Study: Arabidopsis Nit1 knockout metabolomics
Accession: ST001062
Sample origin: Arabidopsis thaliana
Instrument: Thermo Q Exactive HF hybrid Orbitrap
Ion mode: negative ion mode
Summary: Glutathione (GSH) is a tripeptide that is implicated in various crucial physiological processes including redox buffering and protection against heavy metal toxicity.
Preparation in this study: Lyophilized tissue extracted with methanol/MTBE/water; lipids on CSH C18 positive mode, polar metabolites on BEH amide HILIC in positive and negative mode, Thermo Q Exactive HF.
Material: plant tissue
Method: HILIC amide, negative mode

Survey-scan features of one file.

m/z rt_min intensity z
371.1663 8.70 5.0e5 1
118.9974 8.70 2.6e5 -
237.0839 8.71 2.0e6 1
278.0518 8.71 1.6e6 1
242.0516 8.71 1.4e6 1
259.0661 8.71 7.6e5 -
133.0190 8.71 5.6e5 -
248.0775 8.72 1.3e6 1
163.0239 8.72 1.2e6 -
196.0538 8.72 1.0e6 -
72.9917 8.72 2.8e5 -
96.0442 8.72 2.7e5 -
267.0724 8.73 1.8e6 1
389.1446 8.73 4.5e5 -
132.9868 8.73 3.3e5 -
133.0081 8.73 3.1e5 -
128.0342 8.73 3.0e6 -
556.1654 8.73 1.2e6 1
162.0764 8.73 5.3e5 -
507.1570 8.73 5.3e5 1
133.0412 8.73 4.6e5 -
131.0816 8.74 9.7e5 -
146.9649 8.74 8.0e5 -
429.1046 8.74 3.6e5 -
477.1133 8.74 3.2e5 1
299.0263 8.75 6.1e5 -
219.0982 8.78 5.9e5 1
254.0153 8.78 3.0e5 -
105.0181 8.80 7.4e5 -
435.1357 8.80 5.8e5 1
269.0880 8.80 3.2e6 1
101.0232 8.80 1.7e6 1
267.0723 8.80 1.1e6 1
251.0772 8.80 3.2e5 -
305.0645 8.80 2.8e5 -
401.1415 8.80 2.8e5 -
387.1147 8.81 2.9e6 1
306.0767 8.81 2.1e6 1
483.1051 8.81 1.9e6 1
89.0231 8.81 1.8e6 1
341.1090 8.81 9.5e5 1
113.0232 8.81 4.6e5 -
377.0856 8.81 3.8e5 -
278.0882 8.81 3.1e5 1
114.0185 8.81 2.8e5 -
143.0340 8.81 2.5e5 -
255.1058 8.82 4.0e6 1
163.0603 8.82 3.4e6 1
145.0608 8.82 2.9e6 1
101.0233 8.82 2.0e6 1
115.0025 8.82 1.4e6 -
129.0182 8.82 1.2e6 1
105.0181 8.82 1.2e6 -
112.9844 8.82 1.1e6 -
133.0495 8.82 8.8e5 -
118.0498 8.82 8.4e5 -
228.0358 8.82 7.8e5 -
119.0338 8.82 7.2e5 -
113.0344 8.82 6.3e5 -
238.0647 8.82 6.1e5 1
158.0450 8.82 5.6e5 1
75.0073 8.82 4.6e5 -
129.9746 8.82 3.8e5 -
154.9976 8.82 3.7e5 -
63.9912 8.82 2.8e5 -
164.0557 8.82 2.7e5 -
216.0233 8.82 2.7e5 -
223.0456 8.82 2.7e5 -
196.0093 8.82 2.6e5 -
144.0292 8.82 2.5e5 -
171.0055 8.83 3.1e6 1
224.0772 8.84 2.6e6 1
160.0606 8.84 7.9e5 1
98.0235 8.84 2.6e5 -
175.0715 8.84 2.6e5 -
255.9840 8.84 2.4e5 -
104.0341 8.85 1.8e6 -
100.0392 8.85 1.1e6 -
201.1352 8.85 6.4e5 1
358.1582 8.85 5.2e5 1
206.0665 8.85 2.6e5 -
213.0781 8.86 3.7e5 -
146.9649 8.87 3.2e6 -
291.0472 8.87 4.7e5 1
346.0559 8.87 8.4e5 1
250.0180 8.89 9.4e5 1
254.0155 8.89 3.9e5 1
317.0548 8.90 2.2e6 1
217.9914 8.90 1.2e6 1
147.0289 8.90 9.6e5 -
112.9844 8.90 5.4e5 -
406.1206 8.91 1.8e6 1
299.0998 8.91 1.3e6 1
239.0771 8.91 8.6e5 1
124.9833 8.91 5.2e5 -
343.1247 8.91 2.9e5 1
132.9859 8.91 2.7e5 -
243.0179 8.93 8.9e5 1
217.0826 8.93 5.2e5 1
469.0893 8.93 2.5e5 1
